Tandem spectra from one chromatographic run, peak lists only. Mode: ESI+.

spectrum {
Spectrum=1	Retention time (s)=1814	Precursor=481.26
# peak_mz,height
307.128,11
349.078,10
381.147,14
387.202,12
401.226,10
421.282,11
422.367,13
423.193,11
435.294,15
437.271,48
439.450,13
445.219,10
450.287,14
453.290,18
462.187,34
462.722,15
463.272,100
464.231,42
}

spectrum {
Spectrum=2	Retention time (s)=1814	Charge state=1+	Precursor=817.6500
# peak_mz,height
426.154,24
432.393,17
449.996,20
505.499,17
516.614,19
549.212,34
558.976,34
589.151,23
639.728,23
699.159,23
726.492,20
737.567,40
743.481,24
759.544,44
765.606,73
771.993,24
775.497,100
777.200,22
}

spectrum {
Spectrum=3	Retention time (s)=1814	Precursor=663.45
# peak_mz,height
391.098,5
495.266,5
517.339,5
543.328,5
544.241,4
551.189,50
570.775,4
603.408,12
604.707,5
605.279,5
607.176,100
619.309,11
620.253,6
635.430,7
645.149,11
646.492,10
653.769,4
}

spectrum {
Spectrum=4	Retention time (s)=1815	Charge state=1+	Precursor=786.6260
# peak_mz,height
378.796,21
395.081,14
416.160,34
441.150,26
447.225,13
477.130,15
514.342,13
610.263,14
657.412,13
659.345,15
663.482,100
670.486,12
684.044,36
705.855,17
740.425,15
743.808,19
744.580,32
768.378,80
}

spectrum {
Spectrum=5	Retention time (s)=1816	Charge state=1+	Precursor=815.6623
# peak_mz,height
425.050,11
481.347,15
483.239,11
493.272,15
504.717,13
518.890,13
610.861,12
618.425,12
687.127,25
735.391,11
749.012,10
756.953,21
757.503,100
771.428,17
773.344,32
779.590,24
797.216,25
799.474,36
}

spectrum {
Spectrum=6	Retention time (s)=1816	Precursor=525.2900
# peak_mz,height
302.104,15
393.182,12
401.160,21
428.347,12
439.317,15
440.331,18
463.376,21
464.313,13
465.288,19
469.188,18
481.187,57
482.397,16
489.434,15
495.377,14
497.243,26
498.218,12
507.270,100
508.171,43
}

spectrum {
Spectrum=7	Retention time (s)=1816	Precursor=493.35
# peak_mz,height
324.987,9
327.299,24
347.180,7
348.350,6
349.163,100
361.233,8
374.880,7
389.125,7
407.383,7
408.102,13
425.279,7
434.058,11
435.234,10
447.179,10
449.215,19
465.143,19
475.207,35
476.209,26
}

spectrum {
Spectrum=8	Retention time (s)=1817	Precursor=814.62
# peak_mz,height
347.423,32
349.005,19
395.457,37
409.139,50
434.237,30
464.407,19
474.435,27
560.280,19
581.284,27
624.527,17
632.121,17
682.220,39
686.187,42
694.679,39
760.739,17
768.424,95
785.998,37
796.263,100
}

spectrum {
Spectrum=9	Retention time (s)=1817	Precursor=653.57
# peak_mz,height
301.227,28
303.292,27
346.654,37
383.409,25
393.214,35
452.504,24
498.398,24
506.576,25
563.290,29
571.102,29
584.708,30
595.278,27
607.011,47
608.031,51
625.483,49
635.134,100
636.057,48
646.731,48
}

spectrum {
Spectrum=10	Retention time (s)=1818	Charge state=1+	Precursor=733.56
# peak_mz,height
261.257,25
327.993,15
365.392,27
378.799,20
400.972,23
404.183,18
431.229,21
626.283,16
633.411,15
646.221,22
652.696,15
689.062,100
701.003,35
705.722,22
710.832,27
714.869,44
715.391,77
717.569,26
}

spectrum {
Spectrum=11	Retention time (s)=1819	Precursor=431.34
# peak_mz,height
331.192,10
349.269,4
358.363,6
360.391,6
362.879,8
369.082,5
371.460,5
372.365,15
374.040,5
385.381,6
386.322,11
387.188,13
388.191,12
389.211,7
403.224,9
404.313,5
413.243,100
414.160,29
}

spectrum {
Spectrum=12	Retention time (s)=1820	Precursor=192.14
# peak_mz,height
109.881,9
119.108,21
122.010,11
124.000,20
133.098,16
134.040,11
135.894,13
145.962,11
147.090,10
148.999,42
150.009,100
150.949,76
161.895,13
163.040,32
164.116,32
174.093,86
175.031,92
177.122,33
}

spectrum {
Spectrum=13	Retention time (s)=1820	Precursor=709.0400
# peak_mz,height
288.160,25
347.285,20
370.304,21
401.296,19
469.146,17
550.415,20
552.108,19
587.441,29
594.308,21
621.540,25
647.257,22
662.656,35
663.318,82
664.338,58
665.445,22
680.341,30
690.314,21
691.373,100
}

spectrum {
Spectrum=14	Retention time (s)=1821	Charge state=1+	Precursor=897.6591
# peak_mz,height
421.052,15
483.251,38
492.407,22
503.418,44
521.093,35
529.090,21
539.333,28
551.151,29
649.320,23
699.450,26
761.036,83
782.866,35
817.136,47
836.369,19
844.346,100
861.244,21
863.834,31
879.003,65
}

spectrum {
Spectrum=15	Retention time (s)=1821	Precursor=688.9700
# peak_mz,height
377.186,28
384.152,21
415.289,27
467.750,33
469.371,30
519.680,26
522.076,29
522.970,27
533.344,22
558.970,22
562.494,26
643.434,43
645.156,27
645.835,34
653.481,23
670.470,100
671.275,73
671.803,29
}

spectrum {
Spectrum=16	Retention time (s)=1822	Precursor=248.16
# peak_mz,height
162.077,8
164.050,8
177.995,10
188.079,6
188.997,7
190.171,10
190.955,6
192.061,10
202.008,8
203.093,14
204.165,17
205.195,12
206.128,13
207.077,9
220.032,23
230.112,100
231.042,35
239.123,9
}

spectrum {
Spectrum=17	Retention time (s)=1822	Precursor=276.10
# peak_mz,height
161.945,13
202.110,15
204.065,14
216.135,28
217.082,28
218.245,21
230.124,26
231.014,18
232.110,33
233.137,19
234.028,16
245.203,16
247.061,18
248.058,44
257.078,24
258.091,100
259.072,18
261.168,16
}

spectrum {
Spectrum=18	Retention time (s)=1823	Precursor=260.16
# peak_mz,height
187.969,8
201.122,9
201.942,10
213.939,15
215.203,10
216.042,11
217.158,17
218.125,11
219.180,8
230.210,6
231.047,7
232.006,17
241.071,8
242.129,43
243.004,26
244.268,6
245.063,6
260.162,100
}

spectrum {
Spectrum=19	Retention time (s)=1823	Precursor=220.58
# peak_mz,height
149.963,11
160.115,12
161.072,13
162.071,14
163.023,13
164.037,11
176.002,21
177.050,31
177.959,22
179.125,24
190.106,16
191.234,15
192.065,19
193.027,13
202.040,74
203.069,100
204.064,50
205.019,23
}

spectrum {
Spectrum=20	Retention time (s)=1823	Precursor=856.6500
# peak_mz,height
347.031,25
378.201,25
391.974,30
414.284,23
415.949,26
418.233,22
477.911,39
521.337,27
526.284,29
621.067,28
643.590,27
701.656,31
796.508,34
803.394,35
812.346,38
820.488,26
838.289,100
839.599,26
}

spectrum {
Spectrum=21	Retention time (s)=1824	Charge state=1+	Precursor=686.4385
# peak_mz,height
282.056,32
356.175,40
381.265,30
428.131,36
462.323,34
488.044,31
558.234,30
561.818,29
596.555,40
625.527,31
628.457,47
642.437,32
643.124,90
651.361,40
654.884,33
658.222,31
668.190,100
668.884,45
}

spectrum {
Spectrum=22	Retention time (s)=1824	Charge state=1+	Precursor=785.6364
# peak_mz,height
396.394,27
433.189,19
438.075,18
487.424,20
489.402,19
506.994,19
567.215,23
649.554,22
671.244,21
683.213,100
703.384,23
725.608,43
727.585,42
731.675,32
741.282,22
743.360,100
749.297,32
767.341,73
}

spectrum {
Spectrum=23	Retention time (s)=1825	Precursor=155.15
# peak_mz,height
72.081,6
84.911,9
97.086,9
109.057,31
109.919,19
111.022,11
112.083,8
113.020,20
113.857,100
122.842,17
127.062,13
137.003,19
138.090,39
}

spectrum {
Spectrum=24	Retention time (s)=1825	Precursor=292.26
# peak_mz,height
206.067,5
219.185,100
233.229,5
246.148,8
248.208,7
250.245,4
256.179,5
264.236,6
274.117,34
275.046,20
}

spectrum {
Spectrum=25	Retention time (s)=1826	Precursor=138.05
# peak_mz,height
55.891,12
70.009,12
92.093,10
94.041,4
94.987,29
96.026,59
96.938,100
110.040,69
121.064,37
}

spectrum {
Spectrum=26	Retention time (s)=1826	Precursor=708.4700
# peak_mz,height
370.403,15
400.333,16
419.093,17
427.418,15
431.383,24
456.310,23
465.319,15
513.174,21
540.325,18
563.499,15
607.376,51
628.636,18
646.544,25
648.209,23
662.992,81
663.691,100
664.297,50
690.333,34
}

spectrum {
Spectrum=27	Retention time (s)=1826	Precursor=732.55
# peak_mz,height
254.305,48
317.043,28
325.209,24
334.358,39
363.010,26
388.471,24
399.726,41
529.105,67
539.316,38
547.165,31
579.985,40
587.304,32
592.585,31
595.558,58
612.540,28
686.163,26
714.481,100
715.155,47
}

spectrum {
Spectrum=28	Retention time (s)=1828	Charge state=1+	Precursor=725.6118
# peak_mz,height
216.955,13
344.065,17
430.972,100
435.394,10
449.220,8
472.150,9
476.495,9
505.158,8
517.065,11
578.821,8
597.476,13
641.135,12
657.143,9
665.417,9
677.275,11
681.315,13
707.318,24
708.101,10
}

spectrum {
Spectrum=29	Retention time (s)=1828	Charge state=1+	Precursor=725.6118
# peak_mz,height
354.268,28
421.080,19
431.389,30
432.110,100
449.147,13
470.079,19
473.159,24
474.160,15
529.089,18
548.601,14
580.447,16
658.107,20
664.016,15
667.497,16
680.019,18
683.267,13
694.580,31
708.434,24
}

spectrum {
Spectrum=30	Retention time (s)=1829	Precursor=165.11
# peak_mz,height
58.895,4
82.948,23
107.860,4
109.046,4
109.994,5
111.125,5
122.122,9
123.056,28
123.911,100
137.096,11
147.170,24
148.035,75
}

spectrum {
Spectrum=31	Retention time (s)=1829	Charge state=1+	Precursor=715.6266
# peak_mz,height
311.994,24
327.061,23
348.013,17
381.172,21
422.397,17
495.218,20
506.102,19
553.243,17
569.322,21
587.305,100
595.423,62
613.676,27
655.596,30
657.272,23
687.259,48
697.406,91
698.206,49
713.061,23
}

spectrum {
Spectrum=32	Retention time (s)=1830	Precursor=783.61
# peak_mz,height
329.322,51
366.223,35
370.306,49
386.989,33
404.913,46
412.364,31
473.331,30
481.207,46
565.433,33
655.640,36
668.326,31
679.581,31
721.716,44
728.812,33
737.481,48
745.937,30
751.824,100
765.193,99
}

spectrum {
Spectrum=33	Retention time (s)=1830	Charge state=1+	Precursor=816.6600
# peak_mz,height
343.222,22
387.973,28
402.281,11
434.365,14
436.377,8
466.199,9
488.121,9
490.286,10
553.027,10
558.062,21
690.948,10
735.545,31
742.072,36
752.360,12
758.379,100
772.750,16
774.409,43
798.519,9
}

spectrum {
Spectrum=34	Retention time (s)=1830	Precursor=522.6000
# peak_mz,height
205.076,3
302.276,2
347.146,3
419.428,2
462.052,3
463.214,4
476.361,6
477.317,4
478.338,3
479.313,10
487.025,5
491.438,2
494.496,3
495.195,2
504.292,10
505.352,21
506.387,2
522.601,100
}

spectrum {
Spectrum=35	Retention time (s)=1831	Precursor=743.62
# peak_mz,height
243.097,13
400.172,19
407.180,23
451.306,16
465.306,14
535.231,12
560.871,34
563.387,18
569.190,16
662.385,33
673.272,20
683.482,34
684.397,15
685.645,13
698.535,14
713.484,15
725.300,100
727.726,19
}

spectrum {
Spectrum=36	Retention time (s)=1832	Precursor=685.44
# peak_mz,height
385.165,31
403.054,35
445.093,34
463.262,36
479.313,38
517.419,27
525.447,41
526.113,27
548.561,27
601.272,51
605.549,35
625.021,30
638.873,56
641.367,100
649.448,86
654.424,28
667.245,68
668.428,53
}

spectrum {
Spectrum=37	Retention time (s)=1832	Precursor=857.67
# peak_mz,height
348.061,20
355.014,17
477.356,25
503.319,18
505.060,20
599.324,16
621.006,17
623.464,17
693.321,22
725.584,39
735.909,25
773.453,43
797.342,17
798.468,17
811.210,32
815.570,100
839.778,19
840.497,18
}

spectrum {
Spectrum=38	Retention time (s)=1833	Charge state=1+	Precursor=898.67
# peak_mz,height
438.157,50
449.310,22
488.218,30
496.336,75
510.177,31
532.237,24
565.141,23
610.385,28
654.205,25
659.654,56
711.536,29
752.369,27
796.097,30
835.482,100
838.008,32
854.200,21
870.667,25
880.584,34
}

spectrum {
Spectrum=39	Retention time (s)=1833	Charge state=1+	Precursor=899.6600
# peak_mz,height
331.098,36
335.225,52
429.343,58
433.409,78
505.346,59
512.089,100
567.401,50
581.300,47
593.417,37
602.986,36
621.350,42
625.466,50
645.657,74
714.558,39
762.645,61
786.387,39
800.659,43
881.503,38
}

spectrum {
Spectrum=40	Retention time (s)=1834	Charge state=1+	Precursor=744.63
# peak_mz,height
316.216,25
356.251,43
387.236,23
399.102,24
411.502,69
421.292,36
568.135,25
598.246,23
605.247,51
620.583,50
671.246,38
689.330,22
699.259,26
708.746,26
709.398,34
726.317,100
727.734,67
744.626,32
}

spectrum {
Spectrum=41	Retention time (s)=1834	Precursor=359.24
# peak_mz,height
218.176,17
261.117,16
288.139,11
297.159,19
299.280,28
300.137,35
301.222,29
302.145,11
314.125,37
315.216,38
318.029,19
324.288,18
330.249,13
331.216,28
332.273,28
340.329,30
341.090,100
342.152,97
}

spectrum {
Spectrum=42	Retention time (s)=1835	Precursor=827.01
# peak_mz,height
306.214,54
340.130,91
364.935,55
366.245,58
368.194,47
396.402,46
410.464,68
429.245,47
452.102,62
459.390,61
477.089,100
501.339,58
519.312,56
525.557,74
725.221,59
747.259,100
766.498,49
808.960,59
}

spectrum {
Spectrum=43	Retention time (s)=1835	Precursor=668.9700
# peak_mz,height
256.091,32
306.174,31
311.237,100
376.083,37
377.074,34
410.198,40
473.400,33
482.406,43
508.329,27
565.414,27
604.640,45
623.342,56
624.221,51
632.679,33
633.394,35
636.565,31
650.285,62
651.401,93
}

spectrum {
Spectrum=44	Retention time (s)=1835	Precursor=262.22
# peak_mz,height
146.045,7
190.064,6
192.090,9
203.135,10
203.986,8
206.194,12
216.167,12
217.111,6
218.104,16
220.148,17
230.181,6
232.223,7
233.121,6
234.153,17
235.166,8
244.147,100
245.043,23
247.138,15
}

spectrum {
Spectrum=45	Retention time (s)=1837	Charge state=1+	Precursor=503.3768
# peak_mz,height
193.050,28
299.210,18
333.360,10
342.266,10
375.272,11
400.421,13
415.374,12
441.307,13
443.394,12
444.181,18
445.234,12
457.253,25
458.395,11
459.145,30
484.718,15
485.249,72
486.378,76
487.176,100
}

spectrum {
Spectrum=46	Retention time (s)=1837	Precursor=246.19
# peak_mz,height
164.175,8
186.082,12
187.187,26
188.105,14
190.125,20
191.071,10
200.150,11
201.009,10
202.129,15
203.128,23
204.089,20
205.056,10
215.252,9
218.206,14
228.101,100
229.041,28
231.227,20
237.239,8
}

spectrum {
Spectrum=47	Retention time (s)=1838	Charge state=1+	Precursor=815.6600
# peak_mz,height
385.258,22
481.423,10
508.198,18
517.247,19
525.802,14
595.180,13
701.578,10
705.611,19
720.056,24
724.907,12
729.314,10
755.772,12
756.790,16
757.376,100
773.440,27
774.418,18
774.966,18
797.551,23
}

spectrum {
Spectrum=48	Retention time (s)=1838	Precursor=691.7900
# peak_mz,height
345.102,45
372.285,24
405.268,26
436.344,18
439.386,27
503.253,18
524.710,18
529.068,21
550.023,30
618.238,28
619.507,30
629.116,31
646.215,30
647.075,100
655.308,35
660.182,17
673.055,68
674.335,68
}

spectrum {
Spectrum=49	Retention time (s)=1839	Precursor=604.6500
# peak_mz,height
239.295,18
265.246,17
419.179,16
421.972,16
470.335,14
503.279,14
528.760,24
545.247,18
546.122,19
547.860,18
557.987,16
560.389,19
561.291,44
568.597,19
576.276,23
577.286,42
586.271,50
587.213,100
}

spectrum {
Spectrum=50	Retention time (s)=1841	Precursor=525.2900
# peak_mz,height
254.267,11
357.020,11
375.328,24
396.399,11
440.130,15
452.204,11
453.316,15
457.139,13
466.299,24
470.218,14
479.156,45
481.209,55
482.355,41
489.224,21
497.050,19
506.488,12
507.184,100
508.384,86
}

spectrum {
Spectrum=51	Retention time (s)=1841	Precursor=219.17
# peak_mz,height
160.037,5
174.071,5
174.969,7
177.007,12
178.079,5
189.160,14
191.230,14
201.047,24
202.185,8
203.144,100
}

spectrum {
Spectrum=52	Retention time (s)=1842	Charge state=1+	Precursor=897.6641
# peak_mz,height
369.161,14
372.336,13
423.460,12
462.683,20
491.096,30
493.534,21
516.379,17
519.630,31
538.788,18
544.866,30
565.152,19
747.485,16
755.336,29
779.872,100
781.517,17
791.077,43
795.832,15
829.699,23
}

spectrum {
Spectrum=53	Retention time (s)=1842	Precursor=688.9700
# peak_mz,height
339.978,19
349.034,29
398.194,19
399.903,17
423.322,23
452.156,23
470.038,18
471.096,26
506.603,28
523.135,29
538.440,21
543.649,31
569.365,17
583.369,20
660.691,18
661.302,23
670.410,21
671.314,100
}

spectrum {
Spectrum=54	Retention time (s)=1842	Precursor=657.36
# peak_mz,height
357.042,23
387.216,17
453.267,24
474.372,20
489.543,15
507.384,15
525.194,41
528.849,16
577.412,19
584.066,21
589.302,26
602.419,17
611.015,37
612.933,23
633.838,18
638.761,18
639.443,100
641.600,37
}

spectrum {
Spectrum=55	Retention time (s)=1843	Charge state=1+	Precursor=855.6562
# peak_mz,height
391.315,35
392.428,39
423.186,51
429.437,78
431.201,33
447.390,51
545.177,32
548.913,55
562.293,43
584.814,39
587.994,40
727.302,35
765.736,46
772.596,49
785.584,56
795.517,51
811.399,100
837.366,40
}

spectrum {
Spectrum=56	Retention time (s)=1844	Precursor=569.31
# peak_mz,height
241.099,12
287.110,10
353.251,10
394.286,15
478.997,10
501.185,14
507.138,18
510.200,31
510.930,10
511.975,11
522.831,15
525.142,13
526.276,15
532.996,10
542.353,10
550.434,23
551.233,100
552.193,20
}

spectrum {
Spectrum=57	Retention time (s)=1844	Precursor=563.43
# peak_mz,height
372.328,11
376.832,6
450.777,6
467.330,5
494.953,22
503.329,8
504.109,7
505.469,9
506.959,6
519.205,10
521.273,5
522.235,5
527.659,5
536.353,8
545.233,25
546.427,13
547.270,6
563.430,100
}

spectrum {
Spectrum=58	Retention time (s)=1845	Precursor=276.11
# peak_mz,height
164.071,16
173.935,9
190.101,13
192.145,8
216.220,9
230.273,17
231.130,9
232.108,18
234.112,10
246.038,9
247.130,8
248.177,15
249.188,8
257.237,14
258.153,100
259.073,23
260.126,8
261.232,9
}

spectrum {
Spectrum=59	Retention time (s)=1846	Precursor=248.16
# peak_mz,height
173.883,11
178.111,9
188.018,15
189.129,12
191.081,11
192.190,9
202.135,21
203.175,11
204.033,19
205.142,21
205.973,25
207.115,16
212.035,9
219.181,11
219.971,7
230.134,100
230.961,25
233.244,11
}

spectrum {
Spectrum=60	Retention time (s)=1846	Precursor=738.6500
# peak_mz,height
326.273,29
366.217,40
370.388,37
435.800,28
459.993,26
484.667,28
489.046,36
496.859,25
557.087,29
597.687,24
621.301,26
678.423,34
679.043,34
687.965,26
693.548,54
696.054,29
720.463,100
721.216,30
}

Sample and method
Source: Spheciospongia vesparium
Instrument: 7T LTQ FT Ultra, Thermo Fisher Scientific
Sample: setting: near-shore hard bottom reef; material: seawater dissolved organic matter extract; treatment: exhalent seawater; method: reverse phase LC, positive ESI, FT-ICR
Study: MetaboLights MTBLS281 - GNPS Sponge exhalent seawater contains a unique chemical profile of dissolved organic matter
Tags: Coral reef sea water
